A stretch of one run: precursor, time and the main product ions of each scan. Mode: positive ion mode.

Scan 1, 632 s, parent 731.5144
<peaks>
1) mass=729.499;height=212
2) mass=728.475;height=462
3) mass=727.461;height=269
4) mass=647.444;height=246
5) mass=488.374;height=261
6) mass=476.228;height=223
7) mass=475.226;height=590
8) mass=433.303;height=265
9) mass=430.910;height=514
10) mass=419.269;height=223
11) mass=417.258;height=454
12) mass=361.196;height=632
13) mass=361.112;height=212
14) mass=336.182;height=435
15) mass=335.181;height=999
16) mass=331.214;height=219
17) mass=226.950;height=496
18) mass=158.967;height=227
</peaks>

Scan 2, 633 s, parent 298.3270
<peaks>
1) mass=296.119;height=999
2) mass=265.201;height=606
3) mass=256.988;height=590
4) mass=253.243;height=606
5) mass=251.236;height=770
6) mass=233.226;height=672
7) mass=233.196;height=622
8) mass=229.075;height=672
9) mass=223.113;height=852
10) mass=215.892;height=622
11) mass=189.089;height=721
12) mass=186.886;height=639
13) mass=184.885;height=704
14) mass=153.095;height=737
15) mass=151.146;height=737
16) mass=149.122;height=622
17) mass=139.107;height=672
</peaks>

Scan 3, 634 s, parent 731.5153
<peaks>
1) mass=729.497;height=759
2) mass=729.456;height=314
3) mass=729.396;height=314
4) mass=727.470;height=634
5) mass=713.467;height=285
6) mass=529.362;height=417
7) mass=476.241;height=280
8) mass=419.278;height=468
9) mass=361.195;height=999
10) mass=336.178;height=445
11) mass=335.187;height=314
12) mass=226.949;height=845
13) mass=225.149;height=320
14) mass=193.115;height=280
15) mass=158.958;height=531
16) mass=153.061;height=308
17) mass=135.044;height=325
18) mass=109.074;height=280
</peaks>

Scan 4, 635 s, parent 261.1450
<peaks>
1) mass=259.221;height=468
2) mass=259.117;height=999
3) mass=259.086;height=658
4) mass=235.894;height=645
5) mass=221.073;height=594
6) mass=214.069;height=582
7) mass=207.208;height=582
8) mass=180.946;height=506
9) mass=152.002;height=544
10) mass=143.814;height=481
</peaks>

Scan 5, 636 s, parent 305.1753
<peaks>
1) mass=303.228;height=999
2) mass=303.132;height=590
3) mass=303.099;height=373
4) mass=260.886;height=590
5) mass=238.904;height=602
6) mass=215.048;height=614
7) mass=203.152;height=590
8) mass=201.911;height=421
9) mass=158.960;height=566
10) mass=142.975;height=421
11) mass=69.103;height=469
</peaks>

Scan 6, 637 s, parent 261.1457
<peaks>
1) mass=259.282;height=999
2) mass=259.196;height=494
3) mass=259.147;height=458
4) mass=259.115;height=870
5) mass=259.028;height=494
6) mass=244.888;height=505
7) mass=224.184;height=470
8) mass=222.896;height=564
9) mass=219.100;height=529
10) mass=190.976;height=470
11) mass=190.910;height=529
12) mass=189.061;height=541
13) mass=187.058;height=494
14) mass=180.944;height=529
15) mass=158.839;height=741
16) mass=114.991;height=564
17) mass=113.981;height=564
18) mass=60.948;height=458
</peaks>

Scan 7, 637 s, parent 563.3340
<peaks>
1) mass=561.380;height=575
2) mass=560.380;height=388
3) mass=536.314;height=467
4) mass=535.303;height=812
5) mass=535.268;height=381
6) mass=517.267;height=510
7) mass=461.347;height=410
8) mass=447.218;height=525
9) mass=436.357;height=374
10) mass=436.248;height=395
11) mass=434.210;height=661
12) mass=430.915;height=833
13) mass=371.154;height=388
14) mass=362.924;height=704
15) mass=313.269;height=367
16) mass=294.941;height=367
17) mass=226.949;height=999
18) mass=158.961;height=992
</peaks>

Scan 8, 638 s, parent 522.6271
<peaks>
1) mass=520.583;height=522
2) mass=519.361;height=396
3) mass=519.316;height=477
4) mass=517.585;height=387
5) mass=506.520;height=369
6) mass=485.367;height=396
7) mass=480.520;height=405
8) mass=476.326;height=423
9) mass=472.403;height=396
10) mass=442.298;height=414
11) mass=370.852;height=360
12) mass=357.144;height=387
13) mass=320.853;height=999
14) mass=252.869;height=360
15) mass=184.884;height=621
16) mass=155.074;height=450
17) mass=147.046;height=423
18) mass=133.094;height=369
</peaks>

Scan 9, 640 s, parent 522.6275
<peaks>
1) mass=520.579;height=999
2) mass=515.965;height=269
3) mass=485.795;height=195
4) mass=485.302;height=202
5) mass=480.506;height=237
6) mass=471.924;height=198
7) mass=457.320;height=206
8) mass=441.298;height=252
9) mass=427.728;height=188
10) mass=388.852;height=294
11) mass=388.234;height=191
12) mass=386.191;height=191
13) mass=377.103;height=220
14) mass=320.856;height=404
15) mass=318.874;height=202
16) mass=270.311;height=298
17) mass=265.169;height=252
18) mass=184.885;height=397
</peaks>

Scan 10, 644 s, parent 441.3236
<peaks>
1) mass=439.501;height=384
2) mass=439.237;height=103
3) mass=438.500;height=999
4) mass=438.279;height=79
5) mass=438.241;height=110
6) mass=437.233;height=184
7) mass=433.456;height=80
8) mass=427.349;height=75
9) mass=406.215;height=97
10) mass=399.240;height=159
11) mass=376.207;height=73
12) mass=371.872;height=79
13) mass=371.168;height=174
14) mass=306.899;height=115
15) mass=288.159;height=87
16) mass=243.947;height=86
17) mass=226.954;height=159
18) mass=210.123;height=79
</peaks>

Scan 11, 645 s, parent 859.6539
<peaks>
1) mass=857.677;height=147
2) mass=793.567;height=118
3) mass=629.476;height=105
4) mass=508.567;height=87
5) mass=443.305;height=122
6) mass=442.299;height=441
7) mass=441.296;height=999
8) mass=440.742;height=77
9) mass=439.320;height=81
10) mass=362.922;height=95
11) mass=358.210;height=92
12) mass=354.368;height=123
13) mass=320.864;height=160
14) mass=270.145;height=95
15) mass=226.945;height=105
16) mass=184.070;height=81
17) mass=174.951;height=78
18) mass=164.112;height=87
</peaks>

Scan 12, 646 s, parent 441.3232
<peaks>
1) mass=439.505;height=728
2) mass=439.325;height=143
3) mass=438.801;height=88
4) mass=438.502;height=999
5) mass=438.236;height=246
6) mass=387.818;height=92
7) mass=377.334;height=131
8) mass=372.157;height=86
9) mass=371.161;height=138
10) mass=341.154;height=99
11) mass=307.857;height=96
12) mass=306.888;height=90
13) mass=304.983;height=96
14) mass=303.175;height=88
15) mass=235.127;height=96
16) mass=226.949;height=213
17) mass=158.963;height=90
18) mass=90.976;height=101
</peaks>

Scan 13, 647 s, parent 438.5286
<peaks>
1) mass=435.219;height=999
2) mass=421.400;height=716
3) mass=406.716;height=805
4) mass=406.202;height=865
5) mass=395.218;height=686
6) mass=373.184;height=671
7) mass=367.319;height=671
8) mass=315.156;height=924
9) mass=275.047;height=671
10) mass=264.933;height=671
11) mass=261.813;height=701
12) mass=257.205;height=671
13) mass=253.880;height=865
14) mass=243.753;height=671
15) mass=181.104;height=790
16) mass=173.014;height=745
17) mass=156.005;height=880
18) mass=142.124;height=776
</peaks>

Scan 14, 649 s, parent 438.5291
<peaks>
1) mass=436.195;height=329
2) mass=435.295;height=257
3) mass=406.239;height=263
4) mass=361.320;height=335
5) mass=335.178;height=293
6) mass=320.052;height=311
7) mass=317.125;height=293
8) mass=302.995;height=251
9) mass=301.214;height=299
10) mass=230.838;height=251
11) mass=218.915;height=269
12) mass=212.076;height=263
13) mass=198.992;height=299
14) mass=197.912;height=341
15) mass=180.109;height=383
16) mass=179.107;height=999
17) mass=179.029;height=335
18) mass=173.025;height=287
</peaks>

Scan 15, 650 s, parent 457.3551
<peaks>
1) mass=455.436;height=423
2) mass=455.327;height=999
3) mass=455.282;height=505
4) mass=443.327;height=517
5) mass=424.326;height=411
6) mass=415.319;height=411
7) mass=414.369;height=423
8) mass=409.771;height=541
9) mass=393.211;height=564
10) mass=325.224;height=458
11) mass=321.862;height=388
12) mass=320.868;height=353
13) mass=253.053;height=541
14) mass=252.872;height=423
15) mass=226.946;height=423
16) mass=184.885;height=788
</peaks>

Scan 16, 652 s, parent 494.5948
<peaks>
1) mass=492.549;height=136
2) mass=492.313;height=90
3) mass=491.294;height=158
4) mass=471.794;height=100
5) mass=458.334;height=176
6) mass=457.327;height=344
7) mass=456.312;height=123
8) mass=453.792;height=86
9) mass=452.474;height=204
10) mass=430.913;height=99
11) mass=420.779;height=99
12) mass=362.926;height=334
13) mass=318.787;height=108
14) mass=294.940;height=130
15) mass=280.934;height=89
16) mass=270.314;height=170
17) mass=242.279;height=84
18) mass=226.950;height=999
</peaks>

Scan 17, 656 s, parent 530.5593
<peaks>
1) mass=528.553;height=179
2) mass=527.414;height=287
3) mass=514.745;height=151
4) mass=508.986;height=176
5) mass=499.311;height=154
6) mass=489.452;height=145
7) mass=455.313;height=244
8) mass=413.244;height=182
9) mass=403.151;height=176
10) mass=362.924;height=197
11) mass=253.154;height=216
12) mass=234.038;height=154
13) mass=232.124;height=185
14) mass=226.948;height=999
15) mass=219.094;height=145
16) mass=216.928;height=160
17) mass=129.987;height=148
18) mass=91.916;height=142
</peaks>

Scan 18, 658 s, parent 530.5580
<peaks>
1) mass=528.559;height=157
2) mass=528.399;height=120
3) mass=485.379;height=127
4) mass=465.053;height=135
5) mass=397.211;height=117
6) mass=395.725;height=130
7) mass=362.929;height=210
8) mass=359.221;height=120
9) mass=355.368;height=117
10) mass=326.080;height=142
11) mass=325.071;height=145
12) mass=314.772;height=130
13) mass=271.165;height=160
14) mass=253.151;height=302
15) mass=226.949;height=999
16) mass=173.098;height=115
17) mass=166.082;height=135
18) mass=158.963;height=232
</peaks>

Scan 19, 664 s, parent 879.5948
<peaks>
1) mass=835.554;height=101
2) mass=834.543;height=352
3) mass=833.536;height=397
4) mass=813.570;height=180
5) mass=812.560;height=378
6) mass=811.559;height=999
7) mass=793.541;height=218
8) mass=639.412;height=109
9) mass=569.329;height=141
10) mass=537.297;height=144
11) mass=497.304;height=141
12) mass=461.366;height=107
13) mass=385.182;height=308
14) mass=373.114;height=128
15) mass=343.215;height=107
16) mass=341.204;height=113
17) mass=301.089;height=103
18) mass=281.058;height=160
</peaks>

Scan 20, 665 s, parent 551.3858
<peaks>
1) mass=510.558;height=71
2) mass=509.546;height=189
3) mass=508.546;height=999
4) mass=508.332;height=70
5) mass=508.171;height=79
6) mass=482.258;height=79
7) mass=481.263;height=289
8) mass=475.468;height=98
9) mass=455.315;height=146
10) mass=336.148;height=71
11) mass=298.347;height=81
12) mass=292.879;height=68
13) mass=271.167;height=71
14) mass=267.095;height=71
15) mass=243.120;height=68
16) mass=237.210;height=71
17) mass=199.093;height=68
18) mass=121.098;height=68
</peaks>

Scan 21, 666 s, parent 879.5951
<peaks>
1) mass=835.555;height=156
2) mass=834.532;height=162
3) mass=833.535;height=397
4) mass=813.552;height=159
5) mass=812.554;height=277
6) mass=811.552;height=999
7) mass=597.358;height=130
8) mass=570.330;height=117
9) mass=569.324;height=162
10) mass=538.310;height=183
11) mass=537.302;height=160
12) mass=497.302;height=309
13) mass=461.359;height=194
14) mass=385.184;height=156
15) mass=373.111;height=130
16) mass=341.207;height=151
17) mass=299.065;height=260
18) mass=259.082;height=215
</peaks>

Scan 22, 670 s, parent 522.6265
<peaks>
1) mass=520.574;height=999
2) mass=485.804;height=344
3) mass=462.419;height=311
4) mass=456.844;height=404
5) mass=456.332;height=344
6) mass=455.314;height=463
7) mass=453.017;height=311
8) mass=441.281;height=318
9) mass=388.846;height=404
10) mass=385.160;height=754
11) mass=320.862;height=662
12) mass=301.208;height=351
13) mass=295.108;height=331
14) mass=270.314;height=351
15) mass=226.947;height=463
16) mass=226.249;height=318
17) mass=214.160;height=410
18) mass=184.972;height=318
</peaks>

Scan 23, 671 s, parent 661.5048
<peaks>
1) mass=659.691;height=530
2) mass=659.507;height=392
3) mass=659.459;height=524
4) mass=659.375;height=519
5) mass=658.370;height=514
6) mass=457.740;height=303
7) mass=456.835;height=734
8) mass=452.424;height=342
9) mass=405.216;height=425
10) mass=388.852;height=431
11) mass=362.920;height=359
12) mass=349.193;height=999
13) mass=272.195;height=309
14) mass=243.177;height=524
15) mass=240.082;height=320
16) mass=231.130;height=326
17) mass=226.950;height=436
18) mass=185.132;height=320
</peaks>

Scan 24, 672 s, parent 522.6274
<peaks>
1) mass=520.577;height=914
2) mass=520.518;height=401
3) mass=519.831;height=393
4) mass=519.442;height=470
5) mass=519.307;height=495
6) mass=455.306;height=470
7) mass=381.194;height=324
8) mass=349.177;height=418
9) mass=310.151;height=452
10) mass=298.369;height=461
11) mass=270.313;height=999
12) mass=268.297;height=342
13) mass=240.265;height=358
14) mass=226.242;height=333
15) mass=216.919;height=358
16) mass=212.141;height=342
17) mass=184.890;height=418
18) mass=138.048;height=427
</peaks>

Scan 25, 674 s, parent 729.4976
<peaks>
1) mass=727.459;height=403
2) mass=725.617;height=96
3) mass=687.417;height=84
4) mass=686.432;height=173
5) mass=663.477;height=204
6) mass=662.468;height=293
7) mass=661.463;height=999
8) mass=660.779;height=93
9) mass=576.128;height=78
10) mass=524.828;height=108
11) mass=476.908;height=87
12) mass=456.830;height=158
13) mass=430.908;height=93
14) mass=349.202;height=173
15) mass=252.869;height=105
16) mass=242.288;height=83
17) mass=195.116;height=80
18) mass=158.969;height=159
</peaks>

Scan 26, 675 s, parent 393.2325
<peaks>
1) mass=391.169;height=591
2) mass=390.371;height=366
3) mass=326.061;height=619
4) mass=256.908;height=507
5) mass=226.952;height=577
6) mass=204.031;height=661
7) mass=191.026;height=689
8) mass=190.773;height=492
9) mass=184.887;height=492
10) mass=158.960;height=999
</peaks>

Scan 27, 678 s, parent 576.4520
<peaks>
1) mass=573.398;height=106
2) mass=522.361;height=150
3) mass=521.357;height=287
4) mass=520.450;height=67
5) mass=520.355;height=999
6) mass=478.301;height=62
7) mass=476.298;height=278
8) mass=475.402;height=63
9) mass=475.295;height=752
10) mass=420.273;height=59
11) mass=419.228;height=160
12) mass=364.174;height=138
13) mass=363.170;height=668
14) mass=333.784;height=59
15) mass=308.110;height=106
16) mass=307.108;height=403
17) mass=251.045;height=160
18) mass=129.985;height=57
</peaks>

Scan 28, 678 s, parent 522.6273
<peaks>
1) mass=521.107;height=381
2) mass=520.574;height=999
3) mass=519.498;height=349
4) mass=506.529;height=365
5) mass=487.204;height=317
6) mass=480.327;height=317
7) mass=479.329;height=325
8) mass=463.393;height=317
9) mass=385.177;height=333
10) mass=348.182;height=373
11) mass=320.850;height=611
12) mass=319.219;height=357
13) mass=285.123;height=325
14) mass=252.875;height=317
15) mass=245.119;height=436
16) mass=226.248;height=381
17) mass=184.886;height=809
18) mass=162.130;height=341
</peaks>

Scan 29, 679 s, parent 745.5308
<peaks>
1) mass=743.560;height=104
2) mass=743.513;height=146
3) mass=743.480;height=102
4) mass=742.613;height=106
5) mass=715.466;height=106
6) mass=661.465;height=97
7) mass=490.246;height=445
8) mass=489.242;height=999
9) mass=436.226;height=204
10) mass=430.914;height=100
11) mass=419.270;height=283
12) mass=403.198;height=141
13) mass=381.299;height=102
14) mass=350.194;height=308
15) mass=349.195;height=960
16) mass=226.950;height=239
17) mass=163.144;height=106
18) mass=158.961;height=153
</peaks>

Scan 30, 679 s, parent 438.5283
<peaks>
1) mass=436.376;height=90
2) mass=435.259;height=100
3) mass=431.290;height=113
4) mass=397.356;height=98
5) mass=373.004;height=98
6) mass=371.156;height=210
7) mass=362.379;height=118
8) mass=300.963;height=90
9) mass=254.866;height=93
10) mass=251.961;height=108
11) mass=238.114;height=100
12) mass=214.251;height=83
13) mass=184.880;height=93
14) mass=175.032;height=103
15) mass=174.022;height=188
16) mass=173.047;height=123
17) mass=173.017;height=999
</peaks>

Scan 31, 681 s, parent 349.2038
<peaks>
1) mass=347.259;height=999
2) mass=347.188;height=202
3) mass=331.876;height=214
4) mass=289.156;height=214
5) mass=282.811;height=248
6) mass=212.028;height=254
7) mass=160.133;height=277
8) mass=145.955;height=202
</peaks>

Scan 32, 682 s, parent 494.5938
<peaks>
1) mass=492.534;height=109
2) mass=492.286;height=97
3) mass=491.301;height=147
4) mass=490.255;height=78
5) mass=475.347;height=80
6) mass=455.318;height=150
7) mass=453.784;height=130
8) mass=453.331;height=102
9) mass=438.234;height=80
10) mass=430.926;height=92
11) mass=362.925;height=177
12) mass=322.261;height=85
13) mass=314.173;height=78
14) mass=286.261;height=90
15) mass=242.294;height=128
16) mass=226.950;height=999
17) mass=158.963;height=135
18) mass=158.146;height=95
</peaks>

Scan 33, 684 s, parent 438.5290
<peaks>
1) mass=436.233;height=634
2) mass=435.344;height=865
3) mass=435.207;height=672
4) mass=427.658;height=980
5) mass=424.864;height=749
6) mass=389.176;height=672
7) mass=373.151;height=749
8) mass=371.163;height=961
9) mass=340.232;height=903
10) mass=321.863;height=826
11) mass=303.275;height=730
12) mass=287.146;height=672
13) mass=242.287;height=787
14) mass=203.145;height=749
15) mass=186.908;height=826
16) mass=186.887;height=787
17) mass=185.890;height=999
18) mass=165.085;height=980
</peaks>

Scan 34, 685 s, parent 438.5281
<peaks>
1) mass=436.798;height=467
2) mass=436.154;height=805
3) mass=398.330;height=714
4) mass=390.240;height=727
5) mass=372.203;height=480
6) mass=372.158;height=493
7) mass=371.153;height=999
8) mass=363.150;height=584
9) mass=326.248;height=454
10) mass=321.854;height=558
11) mass=320.859;height=467
12) mass=305.094;height=532
13) mass=271.323;height=506
14) mass=243.284;height=532
15) mass=214.252;height=545
16) mass=214.214;height=545
17) mass=212.075;height=493
18) mass=208.249;height=506
</peaks>

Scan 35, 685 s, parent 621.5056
<peaks>
1) mass=619.412;height=675
2) mass=619.377;height=554
3) mass=603.462;height=392
4) mass=581.478;height=331
5) mass=537.302;height=500
6) mass=536.303;height=338
7) mass=449.316;height=317
8) mass=419.274;height=473
9) mass=393.262;height=439
10) mass=383.230;height=398
11) mass=341.360;height=317
12) mass=267.124;height=453
13) mass=212.067;height=358
14) mass=211.055;height=999
15) mass=198.043;height=567
16) mass=173.074;height=446
17) mass=155.029;height=385
18) mass=138.027;height=534
</peaks>

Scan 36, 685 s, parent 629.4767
<peaks>
1) mass=627.896;height=463
2) mass=627.342;height=491
3) mass=511.405;height=409
4) mass=457.329;height=454
5) mass=407.250;height=436
6) mass=399.821;height=418
7) mass=361.256;height=418
8) mass=354.105;height=509
9) mass=285.257;height=473
10) mass=252.879;height=400
11) mass=248.141;height=491
12) mass=242.921;height=400
13) mass=236.141;height=418
14) mass=226.951;height=999
15) mass=201.043;height=482
16) mass=200.877;height=454
17) mass=158.957;height=391
18) mass=97.096;height=527
</peaks>

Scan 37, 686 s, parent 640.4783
<peaks>
1) mass=638.446;height=777
2) mass=637.966;height=533
3) mass=637.390;height=999
4) mass=627.463;height=743
5) mass=571.462;height=555
6) mass=569.432;height=510
7) mass=503.242;height=521
8) mass=501.355;height=577
9) mass=440.032;height=566
10) mass=371.169;height=577
11) mass=362.919;height=521
12) mass=311.296;height=866
13) mass=301.725;height=677
14) mass=286.304;height=588
15) mass=283.263;height=866
16) mass=276.237;height=621
17) mass=209.112;height=577
18) mass=126.006;height=644
</peaks>

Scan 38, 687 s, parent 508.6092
<peaks>
1) mass=469.324;height=582
2) mass=374.926;height=469
3) mass=373.221;height=408
4) mass=347.252;height=643
5) mass=322.345;height=426
6) mass=302.957;height=417
7) mass=301.172;height=417
8) mass=284.324;height=478
9) mass=257.259;height=417
10) mass=256.305;height=721
11) mass=256.261;height=999
12) mass=254.277;height=565
13) mass=236.196;height=400
14) mass=236.133;height=452
15) mass=235.128;height=513
16) mass=232.100;height=469
17) mass=226.246;height=400
18) mass=217.143;height=452
</peaks>

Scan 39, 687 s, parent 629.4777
<peaks>
1) mass=627.511;height=483
2) mass=627.455;height=450
3) mass=627.361;height=999
4) mass=609.073;height=375
5) mass=590.381;height=408
6) mass=563.577;height=416
7) mass=563.462;height=383
8) mass=507.291;height=375
9) mass=428.968;height=391
10) mass=389.184;height=400
11) mass=373.199;height=541
12) mass=372.218;height=466
13) mass=359.269;height=383
14) mass=331.174;height=441
15) mass=269.300;height=441
16) mass=227.952;height=425
17) mass=226.948;height=608
18) mass=127.034;height=491
</peaks>

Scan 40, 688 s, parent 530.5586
<peaks>
1) mass=528.552;height=168
2) mass=528.492;height=168
3) mass=527.396;height=182
4) mass=527.356;height=139
5) mass=527.287;height=203
6) mass=498.895;height=187
7) mass=496.337;height=130
8) mass=388.074;height=125
9) mass=380.811;height=127
10) mass=362.917;height=184
11) mass=294.941;height=157
12) mass=276.174;height=121
13) mass=269.321;height=111
14) mass=253.155;height=148
15) mass=227.949;height=228
16) mass=226.948;height=999
17) mass=158.963;height=164
18) mass=122.098;height=116
</peaks>

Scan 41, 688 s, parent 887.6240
<peaks>
1) mass=885.727;height=574
2) mass=884.613;height=416
3) mass=816.510;height=463
4) mass=747.119;height=463
5) mass=723.883;height=416
6) mass=691.524;height=472
7) mass=631.327;height=832
8) mass=612.246;height=435
9) mass=498.900;height=453
10) mass=441.297;height=500
11) mass=430.910;height=999
12) mass=421.356;height=546
13) mass=362.927;height=416
14) mass=285.241;height=398
15) mass=279.119;height=407
16) mass=226.951;height=583
17) mass=185.887;height=416
18) mass=158.967;height=731
</peaks>

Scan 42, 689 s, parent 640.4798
<peaks>
1) mass=638.565;height=714
2) mass=637.981;height=999
3) mass=637.047;height=936
4) mass=630.483;height=682
5) mass=573.353;height=682
6) mass=515.352;height=745
7) mass=510.582;height=714
8) mass=496.909;height=967
9) mass=430.914;height=761
10) mass=402.381;height=920
11) mass=316.307;height=745
12) mass=315.118;height=682
13) mass=308.871;height=714
14) mass=299.124;height=682
15) mass=284.270;height=920
16) mass=283.258;height=682
17) mass=223.126;height=698
18) mass=193.084;height=729
</peaks>

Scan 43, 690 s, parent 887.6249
<peaks>
1) mass=671.875;height=239
2) mass=660.364;height=375
3) mass=659.362;height=999
4) mass=647.877;height=234
5) mass=637.378;height=234
6) mass=634.858;height=281
7) mass=631.341;height=385
8) mass=591.286;height=260
9) mass=461.245;height=244
10) mass=441.291;height=572
11) mass=439.143;height=260
12) mass=395.273;height=260
13) mass=361.003;height=234
14) mass=259.916;height=291
15) mass=242.301;height=244
16) mass=239.086;height=234
17) mass=231.070;height=276
18) mass=226.952;height=364
</peaks>

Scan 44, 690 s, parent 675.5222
<peaks>
1) mass=673.529;height=904
2) mass=673.494;height=999
3) mass=672.546;height=514
4) mass=672.498;height=647
5) mass=672.428;height=438
6) mass=640.937;height=447
7) mass=364.251;height=447
8) mass=364.216;height=923
9) mass=363.209;height=904
10) mass=347.221;height=533
11) mass=279.159;height=485
12) mass=275.133;height=438
13) mass=242.930;height=485
14) mass=236.163;height=419
15) mass=233.190;height=542
16) mass=226.954;height=419
17) mass=200.950;height=523
18) mass=186.120;height=485
</peaks>

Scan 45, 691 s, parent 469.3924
<peaks>
1) mass=467.792;height=432
2) mass=467.373;height=627
3) mass=467.310;height=270
4) mass=467.235;height=548
5) mass=467.163;height=218
6) mass=466.808;height=214
7) mass=466.336;height=279
8) mass=436.828;height=223
9) mass=415.128;height=223
10) mass=409.998;height=214
11) mass=406.868;height=209
12) mass=336.925;height=321
13) mass=329.164;height=223
14) mass=265.964;height=999
15) mass=239.238;height=260
16) mass=227.959;height=256
17) mass=226.949;height=311
18) mass=201.043;height=209
</peaks>

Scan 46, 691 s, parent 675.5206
<peaks>
1) mass=671.478;height=339
2) mass=653.854;height=364
3) mass=640.424;height=327
4) mass=610.838;height=278
5) mass=474.930;height=308
6) mass=419.241;height=284
7) mass=406.993;height=278
8) mass=363.215;height=999
9) mass=339.161;height=327
10) mass=337.148;height=321
11) mass=329.337;height=308
12) mass=265.945;height=314
13) mass=226.947;height=462
14) mass=221.982;height=321
15) mass=206.078;height=284
16) mass=197.974;height=284
17) mass=195.050;height=364
18) mass=158.960;height=345
</peaks>

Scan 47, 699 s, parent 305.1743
<peaks>
1) mass=303.188;height=979
2) mass=303.151;height=836
3) mass=303.102;height=877
4) mass=266.101;height=755
5) mass=236.907;height=734
6) mass=235.129;height=714
7) mass=207.102;height=999
8) mass=205.145;height=775
9) mass=169.057;height=938
10) mass=125.101;height=999
</peaks>

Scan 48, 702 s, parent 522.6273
<peaks>
1) mass=520.573;height=562
2) mass=480.171;height=411
3) mass=455.323;height=403
4) mass=385.234;height=411
5) mass=361.794;height=487
6) mass=318.921;height=462
7) mass=316.240;height=403
8) mass=284.207;height=411
9) mass=271.320;height=848
10) mass=270.314;height=999
11) mass=269.148;height=369
12) mass=265.121;height=336
13) mass=252.880;height=353
14) mass=249.907;height=436
15) mass=192.871;height=344
16) mass=130.126;height=478
17) mass=122.094;height=344
18) mass=114.923;height=403
</peaks>

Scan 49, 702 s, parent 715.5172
<peaks>
1) mass=715.513;height=139
2) mass=713.488;height=126
3) mass=712.570;height=122
4) mass=711.423;height=184
5) mass=670.463;height=163
6) mass=669.472;height=283
7) mass=649.499;height=212
8) mass=648.487;height=334
9) mass=647.486;height=999
10) mass=629.466;height=223
11) mass=560.398;height=165
12) mass=559.397;height=141
13) mass=375.235;height=146
14) mass=339.189;height=154
15) mass=301.206;height=144
16) mass=226.949;height=360
17) mass=207.099;height=169
18) mass=158.962;height=212
</peaks>

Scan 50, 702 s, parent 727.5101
<peaks>
1) mass=725.583;height=584
2) mass=724.493;height=661
3) mass=723.507;height=515
4) mass=698.986;height=392
5) mass=686.441;height=461
6) mass=685.438;height=999
7) mass=682.452;height=477
8) mass=625.381;height=676
9) mass=601.360;height=400
10) mass=592.807;height=361
11) mass=522.647;height=384
12) mass=433.411;height=353
13) mass=426.236;height=377
14) mass=301.210;height=430
15) mass=265.967;height=430
16) mass=245.132;height=477
17) mass=158.971;height=461
18) mass=157.101;height=415
</peaks>

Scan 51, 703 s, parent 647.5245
<peaks>
1) mass=631.481;height=122
2) mass=630.473;height=335
3) mass=629.470;height=476
4) mass=561.404;height=87
5) mass=560.398;height=337
6) mass=559.394;height=999
7) mass=550.384;height=85
8) mass=519.400;height=113
9) mass=518.391;height=405
10) mass=517.386;height=134
11) mass=510.342;height=105
12) mass=508.372;height=77
13) mass=507.360;height=136
14) mass=478.357;height=196
15) mass=477.352;height=125
16) mass=449.324;height=78
17) mass=407.273;height=184
18) mass=394.261;height=80
</peaks>

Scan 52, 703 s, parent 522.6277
<peaks>
1) mass=520.572;height=577
2) mass=520.350;height=367
3) mass=520.259;height=382
4) mass=519.814;height=382
5) mass=519.529;height=382
6) mass=511.696;height=359
7) mass=483.327;height=359
8) mass=457.298;height=359
9) mass=453.200;height=382
10) mass=380.429;height=398
11) mass=318.852;height=679
12) mass=271.324;height=390
13) mass=270.317;height=999
14) mass=252.867;height=351
15) mass=235.126;height=648
16) mass=185.881;height=374
17) mass=182.889;height=351
18) mass=173.168;height=460
</peaks>

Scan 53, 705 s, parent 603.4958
<peaks>
1) mass=601.510;height=720
2) mass=601.470;height=864
3) mass=601.398;height=729
4) mass=601.343;height=720
5) mass=533.014;height=531
6) mass=482.528;height=486
7) mass=455.326;height=450
8) mass=430.916;height=702
9) mass=401.940;height=522
10) mass=362.921;height=729
11) mass=351.258;height=432
12) mass=313.270;height=612
13) mass=294.934;height=459
14) mass=285.839;height=495
15) mass=282.309;height=459
16) mass=265.965;height=774
17) mass=226.947;height=999
18) mass=158.961;height=621
</peaks>

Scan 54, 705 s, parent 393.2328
<peaks>
1) mass=391.274;height=390
2) mass=391.183;height=914
3) mass=356.152;height=475
4) mass=325.049;height=427
5) mass=226.950;height=999
6) mass=192.081;height=487
7) mass=189.154;height=548
8) mass=158.960;height=865
</peaks>

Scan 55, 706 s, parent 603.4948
<peaks>
1) mass=601.538;height=448
2) mass=601.486;height=999
3) mass=601.434;height=951
4) mass=601.349;height=448
5) mass=601.283;height=427
6) mass=600.034;height=345
7) mass=498.920;height=372
8) mass=495.055;height=359
9) mass=471.340;height=455
10) mass=430.917;height=744
11) mass=401.939;height=689
12) mass=389.702;height=345
13) mass=294.939;height=648
14) mass=284.844;height=345
15) mass=282.320;height=359
16) mass=265.960;height=627
17) mass=226.950;height=951
18) mass=129.993;height=372
</peaks>

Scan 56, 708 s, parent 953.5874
<peaks>
1) mass=935.528;height=208
2) mass=685.255;height=312
3) mass=656.245;height=336
4) mass=638.244;height=299
5) mass=626.256;height=247
6) mass=626.216;height=293
7) mass=617.246;height=220
8) mass=616.247;height=226
9) mass=598.228;height=257
10) mass=597.233;height=489
11) mass=583.211;height=302
12) mass=552.234;height=999
13) mass=525.264;height=272
14) mass=522.224;height=409
15) mass=521.219;height=614
16) mass=497.245;height=217
17) mass=494.227;height=394
18) mass=226.948;height=421
</peaks>

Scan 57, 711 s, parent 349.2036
<peaks>
1) mass=347.425;height=999
2) mass=347.365;height=235
3) mass=347.327;height=270
4) mass=309.362;height=207
5) mass=222.068;height=235
</peaks>

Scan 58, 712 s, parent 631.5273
<peaks>
1) mass=629.816;height=115
2) mass=629.771;height=179
3) mass=629.626;height=61
4) mass=567.166;height=81
5) mass=562.520;height=59
6) mass=518.572;height=55
7) mass=505.578;height=85
8) mass=499.143;height=132
9) mass=497.162;height=84
10) mass=432.135;height=80
11) mass=431.121;height=617
12) mass=391.404;height=57
13) mass=364.104;height=78
14) mass=363.101;height=999
15) mass=295.079;height=174
16) mass=228.065;height=89
17) mass=227.059;height=462
18) mass=159.039;height=173
</peaks>

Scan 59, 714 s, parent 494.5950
<peaks>
1) mass=492.905;height=97
2) mass=492.750;height=97
3) mass=492.544;height=141
4) mass=491.525;height=114
5) mass=491.051;height=95
6) mass=478.739;height=93
7) mass=456.542;height=102
8) mass=436.706;height=92
9) mass=431.115;height=126
10) mass=409.402;height=88
11) mass=363.103;height=363
12) mass=359.320;height=90
13) mass=345.063;height=92
14) mass=337.370;height=81
15) mass=318.950;height=83
16) mass=295.078;height=134
17) mass=227.060;height=999
18) mass=159.041;height=115
</peaks>

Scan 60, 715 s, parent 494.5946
<peaks>
1) mass=494.595;height=94
2) mass=492.772;height=97
3) mass=492.543;height=63
4) mass=491.722;height=59
5) mass=491.518;height=72
6) mass=488.047;height=83
7) mass=463.502;height=62
8) mass=453.399;height=62
9) mass=427.347;height=62
10) mass=425.365;height=56
11) mass=425.332;height=57
12) mass=374.060;height=54
13) mass=364.108;height=72
14) mass=363.100;height=449
15) mass=265.299;height=114
16) mass=227.060;height=999
17) mass=173.160;height=55
18) mass=159.039;height=87
</peaks>

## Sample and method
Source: Cyanobacteria
Acquired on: maXis
Preparation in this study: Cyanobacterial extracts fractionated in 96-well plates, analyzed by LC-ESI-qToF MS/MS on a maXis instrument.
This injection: method: LC-ESI-qToF MS/MS, maXis
Title: Cyanobacteria
